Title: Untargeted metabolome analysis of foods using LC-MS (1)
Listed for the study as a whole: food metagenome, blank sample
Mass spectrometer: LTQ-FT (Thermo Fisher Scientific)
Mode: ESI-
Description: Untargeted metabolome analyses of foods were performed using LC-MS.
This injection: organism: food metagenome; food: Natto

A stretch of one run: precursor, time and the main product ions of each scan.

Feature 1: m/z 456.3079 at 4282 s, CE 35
[438.3477, 100]

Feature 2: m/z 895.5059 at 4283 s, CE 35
[439.5024, 24],[441.4575, 17],[509.5978, 100],[537.4927, 7],[581.4440, 12],[599.5148, 20],[687.4906, 11],[749.6121, 7],[833.5416, 16],[877.5720, 58]

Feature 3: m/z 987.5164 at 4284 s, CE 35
[680.6397, 6],[781.0671, 6],[872.4142, 6],[925.6742, 100],[943.6003, 5],[944.3986, 12],[957.4962, 21],[965.5951, 9],[970.4027, 40],[971.3845, 6]

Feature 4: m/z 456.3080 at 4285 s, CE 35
[438.3240, 100]

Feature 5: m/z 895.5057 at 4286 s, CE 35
[441.4724, 22],[509.5022, 100],[537.5087, 10],[581.4672, 15],[599.4855, 24],[687.4744, 14],[749.4694, 6],[833.5234, 15],[877.4896, 64]

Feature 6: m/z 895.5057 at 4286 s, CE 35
[439.3804, 23],[441.4639, 15],[509.4639, 100],[510.5563, 37],[537.4372, 8],[581.3546, 14],[582.4241, 7],[599.4747, 22],[600.3724, 7],[687.4626, 15],[688.5681, 6],[749.5449, 8],[833.5075, 11],[834.6371, 8],[877.4839, 72],[878.5601, 33]

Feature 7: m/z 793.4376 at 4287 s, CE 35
[279.2839, 4],[319.2746, 4],[391.3970, 8],[407.4152, 22],[423.4608, 5],[435.5017, 35],[455.4753, 52],[487.3748, 4],[523.6091, 23],[551.5074, 13],[613.5711, 100],[631.5235, 12],[633.4590, 8],[732.4726, 5],[749.5117, 6],[775.0173, 4]

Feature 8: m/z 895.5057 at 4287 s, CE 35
[439.4384, 19],[440.5077, 21],[441.5195, 15],[509.4847, 42],[510.4618, 100],[511.4960, 23],[537.3603, 5],[538.4515, 8],[581.4863, 11],[582.3826, 18],[583.6010, 5],[599.4769, 8],[600.4625, 23],[601.5683, 7],[687.5410, 5],[688.5204, 15],[689.5629, 4],[750.5670, 9],[834.5340, 18],[835.5860, 5],[878.5002, 87],[879.5806, 39]

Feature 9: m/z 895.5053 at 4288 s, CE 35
[439.4960, 26],[440.4573, 10],[441.4427, 21],[442.5225, 8],[509.4662, 100],[510.5333, 38],[537.5043, 8],[581.3209, 18],[582.3859, 6],[599.4342, 25],[600.5320, 6],[687.4851, 12],[688.5554, 6],[749.5117, 5],[833.5027, 13],[834.3657, 8],[877.4958, 57],[878.5880, 32]

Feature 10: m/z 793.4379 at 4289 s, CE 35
[319.1892, 6],[407.4677, 26],[435.4758, 10],[453.5014, 6],[455.4247, 37],[495.5482, 6],[523.4879, 26],[525.5902, 4],[551.5240, 15],[613.4875, 100],[631.4752, 20],[633.7642, 5],[731.3897, 8],[749.5191, 10],[775.5220, 7]

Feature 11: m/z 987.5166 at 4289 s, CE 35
[367.3954, 5],[399.2112, 8],[474.9853, 14],[521.7053, 6],[556.5133, 27],[568.3472, 37],[572.9780, 12],[577.4314, 15],[599.1931, 10],[621.7338, 10],[627.2263, 11],[655.5738, 5],[656.9274, 14],[734.5497, 9],[822.4132, 14],[823.8190, 8],[825.7175, 7],[830.8149, 12],[853.7610, 21],[858.7441, 35],[860.2682, 13],[867.4147, 21],[925.7219, 39],[927.4633, 13],[928.5566, 9],[942.1160, 23],[943.4733, 100],[948.8005, 23],[949.4802, 31],[951.6520, 25],[953.5974, 36],[956.0985, 42],[957.8645, 15],[961.4686, 20],[969.2666, 74],[969.9565, 24]

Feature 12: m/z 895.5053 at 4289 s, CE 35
[439.4706, 18],[440.4608, 24],[441.5341, 22],[442.5148, 23],[509.6509, 65],[510.4930, 98],[511.5024, 26],[537.4121, 5],[538.5270, 10],[581.5231, 5],[582.3975, 18],[583.4233, 6],[599.4736, 10],[600.4652, 33],[601.4831, 7],[687.4336, 6],[688.4797, 20],[689.4380, 6],[750.6275, 12],[834.4788, 20],[835.4596, 9],[878.5168, 100],[879.5432, 36]

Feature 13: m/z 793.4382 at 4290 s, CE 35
[323.3423, 6],[407.4108, 18],[423.4264, 9],[435.5267, 25],[455.4895, 36],[523.6047, 21],[551.5783, 8],[613.4749, 100],[631.4888, 11],[731.3054, 6],[749.4429, 8],[775.5914, 4]

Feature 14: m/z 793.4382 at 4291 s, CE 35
[407.4829, 14],[408.4449, 8],[423.4246, 7],[435.3582, 19],[436.5200, 11],[455.4783, 50],[456.3690, 15],[495.3405, 4],[522.8578, 4],[523.4843, 24],[524.5757, 7],[551.4967, 12],[569.4297, 6],[613.5195, 100],[614.4709, 35],[631.6052, 14],[632.5816, 10],[731.6044, 4],[749.5601, 11],[750.5651, 4]

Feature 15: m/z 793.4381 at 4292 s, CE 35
[391.4443, 10],[407.4052, 18],[435.4707, 18],[436.3858, 6],[455.4431, 39],[456.4509, 8],[523.4046, 18],[524.5797, 12],[525.3406, 5],[552.3918, 4],[613.4118, 100],[614.5065, 31],[631.4894, 6],[749.5500, 7],[750.5861, 7],[776.5220, 6]

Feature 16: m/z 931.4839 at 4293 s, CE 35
[385.2751, 37],[497.4377, 7],[546.5609, 9],[562.2615, 24],[586.4621, 17],[606.6038, 6],[608.4073, 9],[624.3840, 7],[650.5076, 18],[660.8171, 34],[702.6224, 8],[717.6612, 8],[721.5429, 23],[769.3920, 6],[771.3362, 14],[773.0931, 100],[782.7085, 10],[804.6952, 28],[814.7117, 26],[841.0942, 8],[863.6577, 26],[865.0338, 38],[865.6509, 9],[886.5810, 32],[887.5469, 27],[901.6351, 52],[913.5576, 83]

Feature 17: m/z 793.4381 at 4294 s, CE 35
[407.4167, 9],[409.4730, 13],[424.4673, 6],[435.6808, 13],[436.4888, 15],[437.4970, 8],[455.3998, 26],[456.4529, 42],[457.3834, 12],[478.2699, 5],[524.5103, 14],[525.4551, 13],[552.5231, 8],[553.5335, 9],[613.3943, 22],[614.4595, 100],[615.5298, 49],[632.3300, 12],[633.4799, 10],[733.5306, 5],[750.6478, 19],[777.6229, 5]

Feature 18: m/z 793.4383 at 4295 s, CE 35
[391.3913, 5],[407.3190, 24],[423.3781, 5],[435.4305, 18],[436.5000, 6],[455.4540, 42],[456.5073, 15],[495.4294, 6],[523.5768, 18],[524.4954, 7],[551.3074, 9],[552.4622, 10],[570.3162, 4],[595.2477, 7],[613.4514, 100],[614.4672, 26],[631.5630, 11],[749.5285, 7],[775.7202, 5]

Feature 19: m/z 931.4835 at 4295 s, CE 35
[445.2168, 10],[453.4368, 18],[526.1176, 42],[537.4241, 69],[543.4158, 12],[557.8499, 77],[574.6599, 15],[584.5863, 29],[601.1115, 49],[603.7142, 17],[621.5239, 27],[628.4484, 18],[667.5504, 26],[668.8184, 24],[686.9662, 10],[702.4767, 29],[707.4041, 60],[712.7010, 18],[723.4875, 21],[736.8510, 36],[781.5035, 31],[808.9807, 46],[816.5269, 13],[855.4552, 13],[869.3929, 31],[870.7091, 11],[887.6542, 100],[901.6868, 100],[909.5461, 71],[912.1526, 29],[913.7707, 63]

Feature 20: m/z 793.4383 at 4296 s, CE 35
[280.2993, 6],[319.2546, 7],[407.3854, 9],[408.3640, 16],[409.1741, 4],[435.4174, 8],[436.4771, 15],[437.4191, 11],[453.9614, 6],[455.5140, 7],[456.4394, 33],[457.4668, 15],[465.1607, 6],[478.2004, 7],[497.5389, 6],[523.5219, 5],[524.4539, 16],[525.4310, 9],[551.6664, 5],[552.4338, 5],[553.5585, 6],[613.3486, 17],[614.4179, 100],[615.4598, 39],[632.6205, 11],[732.8695, 9],[750.5115, 8]

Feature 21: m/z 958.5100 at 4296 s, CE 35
[425.2693, 6],[438.4254, 4],[502.5339, 5],[569.8828, 4],[588.5843, 5],[616.4713, 4],[700.8817, 6],[769.0648, 4],[773.6049, 5],[795.5084, 5],[869.1329, 7],[895.5682, 100],[896.6269, 5],[913.6237, 14],[914.3789, 8],[938.9030, 7],[939.5963, 9],[940.5635, 31]

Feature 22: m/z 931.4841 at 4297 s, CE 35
[306.7955, 29],[436.3038, 37],[459.7127, 51],[500.3152, 8],[530.3123, 10],[538.5640, 16],[557.6362, 15],[572.8071, 33],[599.2582, 29],[617.6260, 15],[622.0546, 11],[627.4263, 7],[631.1699, 26],[633.3939, 7],[709.5247, 26],[722.5718, 10],[726.1042, 19],[750.3307, 42],[773.0417, 22],[792.0797, 13],[801.8862, 72],[834.4697, 16],[847.2862, 23],[869.6210, 9],[886.7619, 36],[887.5784, 8],[895.9993, 11],[899.4229, 9],[901.5533, 71],[913.4121, 100]

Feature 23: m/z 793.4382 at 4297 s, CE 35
[392.3804, 11],[408.3959, 11],[424.9117, 8],[435.3683, 11],[436.4650, 4],[437.4102, 4],[455.4247, 18],[456.4072, 24],[457.5103, 23],[497.4485, 5],[524.4157, 20],[525.6478, 11],[552.2945, 7],[570.4601, 5],[613.3339, 23],[614.4792, 100],[615.5334, 53],[632.4598, 10],[633.6122, 14],[733.3322, 7],[750.9941, 9],[751.6257, 14]

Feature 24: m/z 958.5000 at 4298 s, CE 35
[321.6509, 11],[470.2794, 5],[525.4877, 9],[526.4951, 12],[554.5840, 5],[563.3000, 4],[571.6067, 4],[597.3367, 15],[660.5500, 7],[686.7994, 6],[717.6309, 5],[731.5353, 7],[759.8692, 4],[776.9715, 8],[796.6901, 4],[818.5162, 6],[889.0668, 8],[895.5901, 100],[896.7515, 10],[913.6177, 15],[914.7933, 11],[927.8461, 7],[939.4661, 13],[940.3772, 22]

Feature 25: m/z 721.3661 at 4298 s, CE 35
[397.0950, 16],[483.3199, 7],[660.5844, 5],[675.2729, 100],[676.4259, 6],[677.5440, 19],[690.2224, 6],[694.7357, 4],[702.9229, 9]

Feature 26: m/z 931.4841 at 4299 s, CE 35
[420.3364, 48],[462.3165, 19],[516.3651, 17],[523.3560, 100],[552.4600, 82],[554.3633, 52],[557.5609, 19],[558.5506, 22],[568.2720, 55],[572.3661, 27],[602.4582, 42],[672.3848, 40],[686.4543, 23],[701.7798, 72],[708.5645, 69],[712.2249, 19],[735.5239, 23],[757.6819, 47],[781.3944, 20],[800.6139, 19],[803.8702, 14],[826.5087, 71],[832.6014, 28],[847.4550, 23],[860.3986, 51],[888.5882, 83],[896.4359, 30],[900.6619, 16],[902.6269, 40],[913.6443, 74],[914.7612, 62],[922.8170, 28]

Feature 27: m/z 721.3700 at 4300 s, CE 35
[397.2563, 9],[415.2726, 5],[464.9666, 4],[675.2565, 100],[690.4738, 5],[698.5683, 4],[703.4084, 4]

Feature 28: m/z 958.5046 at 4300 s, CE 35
[478.2885, 4],[525.6339, 8],[598.3994, 6],[616.7458, 5],[699.3949, 5],[734.5842, 4],[796.2720, 6],[814.8030, 4],[885.4584, 4],[895.6657, 100],[914.4443, 6],[927.3131, 11],[934.0551, 7],[939.5804, 6],[940.5761, 18]

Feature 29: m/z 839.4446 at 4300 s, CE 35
[343.0254, 8],[391.0472, 16],[404.4861, 8],[415.0433, 10],[423.4728, 10],[443.4385, 13],[502.3845, 20],[530.3936, 20],[559.1359, 100],[560.5005, 47],[561.5794, 17],[577.4866, 22],[606.2956, 34],[616.5634, 20],[624.4371, 8],[626.9287, 6],[629.3347, 16],[658.6297, 11],[666.6454, 11],[704.9831, 7],[710.4030, 11],[734.4491, 39],[735.5659, 27],[736.6355, 11],[752.5428, 7],[777.6791, 7],[793.0128, 8],[794.4221, 82],[795.3110, 44],[796.0626, 48],[797.5629, 30],[808.6821, 12],[810.5869, 8],[811.4182, 20],[821.4446, 45],[830.0267, 13]

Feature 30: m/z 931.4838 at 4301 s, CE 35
[342.4136, 25],[355.3887, 30],[386.2013, 14],[455.4423, 38],[457.2032, 13],[467.4475, 13],[507.5858, 14],[543.6801, 20],[558.6096, 17],[568.5287, 62],[572.7812, 39],[595.1663, 27],[602.6226, 29],[606.4504, 62],[608.8130, 30],[614.2405, 14],[615.7048, 13],[689.1848, 31],[705.8611, 19],[750.6517, 12],[757.6755, 21],[770.5884, 17],[800.4584, 34],[817.7708, 45],[840.4024, 12],[845.5704, 37],[857.4136, 17],[860.2354, 12],[870.4085, 20],[887.6541, 21],[888.5593, 29],[896.3043, 40],[908.6531, 28],[910.3279, 52],[913.8416, 100],[914.5677, 17]

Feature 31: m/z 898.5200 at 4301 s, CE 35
[439.3985, 13],[440.4765, 30],[441.4920, 25],[442.4438, 28],[443.4921, 21],[509.5023, 47],[510.4929, 90],[511.4910, 98],[512.6158, 30],[538.7845, 8],[539.6377, 5],[582.3581, 15],[583.4344, 22],[584.5333, 5],[599.4928, 10],[600.4805, 17],[601.5363, 35],[602.6575, 10],[641.3220, 4],[687.4716, 5],[688.4946, 7],[689.5706, 16],[690.5583, 8],[708.1461, 5],[751.5240, 10],[752.6476, 7],[835.4720, 27],[836.4605, 11],[854.1613, 9],[879.4903, 100],[880.5132, 56]

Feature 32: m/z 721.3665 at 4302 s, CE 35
[397.2399, 17],[660.5179, 4],[675.2397, 100],[676.5898, 9],[677.5502, 4],[703.1726, 6]

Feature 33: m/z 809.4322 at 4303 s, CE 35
[423.5151, 4],[453.4681, 7],[469.3933, 7],[471.5436, 25],[539.5726, 7],[585.5256, 34],[603.4323, 10],[629.5266, 100],[747.4685, 30],[749.4627, 5],[765.6058, 9],[767.5134, 13]

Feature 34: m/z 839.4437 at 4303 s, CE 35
[277.0593, 11],[373.1589, 8],[410.2999, 9],[415.2263, 14],[452.8911, 7],[461.3942, 7],[466.2707, 8],[467.3445, 6],[530.3947, 6],[559.2375, 81],[560.4779, 9],[577.2391, 30],[583.2805, 12],[608.0173, 10],[611.5761, 8],[614.5023, 9],[627.5399, 35],[688.4641, 8],[707.7229, 17],[709.4495, 9],[723.8339, 11],[733.6538, 32],[734.6035, 100],[751.5554, 9],[765.7884, 8],[778.7634, 21],[781.3147, 6],[794.5961, 60],[795.5958, 57],[796.6482, 22],[803.2132, 14],[809.7120, 7],[816.1526, 16],[818.9907, 17],[820.4639, 8],[821.5478, 39]

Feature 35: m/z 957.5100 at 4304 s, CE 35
[437.1960, 10],[456.9822, 8],[457.6561, 6],[502.5143, 8],[503.2696, 7],[525.4788, 44],[541.8105, 10],[570.7596, 7],[587.3878, 8],[597.2615, 30],[615.7276, 7],[633.5165, 12],[634.5618, 9],[642.5345, 11],[661.2918, 7],[681.3001, 8],[724.4806, 20],[729.5422, 6],[733.4951, 36],[777.7076, 16],[825.8708, 8],[827.5782, 7],[840.3878, 8],[847.5500, 8],[872.3434, 8],[876.5282, 24],[895.6058, 40],[896.3371, 13],[897.4692, 22],[913.2730, 44],[914.0703, 23],[919.7401, 10],[926.2706, 17],[933.4775, 43],[939.4420, 100],[942.7652, 26]

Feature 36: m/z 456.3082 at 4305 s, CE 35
[438.3344, 100]

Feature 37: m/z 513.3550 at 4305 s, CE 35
[483.4320, 100],[495.4731, 7]

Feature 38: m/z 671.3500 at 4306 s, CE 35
[397.2256, 6],[625.1931, 100]

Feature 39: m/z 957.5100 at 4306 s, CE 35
[503.3743, 13],[525.4214, 30],[547.6077, 7],[553.6978, 6],[597.1879, 16],[617.4739, 7],[659.4215, 6],[660.5490, 7],[661.6375, 17],[674.7866, 18],[706.0358, 7],[721.2108, 6],[726.6227, 8],[733.4207, 12],[765.9012, 11],[782.7219, 10],[795.3730, 9],[811.7437, 7],[833.3672, 7],[835.7423, 8],[852.4930, 13],[857.6223, 22],[869.6939, 8],[870.6676, 9],[876.1332, 13],[895.5111, 33],[897.7144, 17],[912.4610, 21],[913.4099, 63],[915.4944, 6],[925.3986, 9],[926.2023, 23],[927.6524, 16],[937.2710, 8],[938.6504, 30],[939.5754, 100]

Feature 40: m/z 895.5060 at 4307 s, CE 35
[439.4571, 38],[441.4557, 30],[509.5623, 100],[537.4850, 8],[581.3584, 22],[599.4706, 30],[687.4977, 16],[749.5573, 7],[833.5214, 23],[877.4947, 70]
